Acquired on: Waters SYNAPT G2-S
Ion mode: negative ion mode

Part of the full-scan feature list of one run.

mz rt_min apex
285.170 5.38 1.6e2
161.013 5.38 1.6e2
473.301 5.38 1.6e2
267.124 5.38 1.1e2
181.009 5.43 2.7e2
212.911 5.43 2.0e2
199.025 5.43 2.0e2
397.159 5.43 2.0e2
726.388 5.43 1.8e2
409.189 5.43 1.7e2
282.252 5.43 1.7e2
440.190 5.43 1.6e2
142.980 5.43 1.5e2
950.673 5.48 4.2e2
612.314 5.48 3.0e2
223.134 5.48 2.5e2
206.010 5.48 1.8e2
377.087 5.48 1.6e2
378.157 5.48 1.4e2
281.176 5.53 2.9e2
160.975 5.53 1.6e2
187.135 5.53 1.5e2
171.984 5.53 1.4e2
322.213 5.58 2.8e2
337.183 5.58 2.4e2
210.042 5.58 1.6e2
267.198 5.58 1.5e2
962.658 5.63 3.5e2
943.648 5.63 1.6e2
395.317 5.63 1.6e2
327.217 5.63 1.5e2
341.108 5.68 2.8e2
201.994 5.68 2.7e2
951.674 5.68 1.8e2
215.165 5.68 1.8e2
179.037 5.68 1.7e2
840.490 5.68 1.7e2
243.179 5.68 1.6e2
451.214 5.68 1.5e2
461.164 5.73 3.9e2
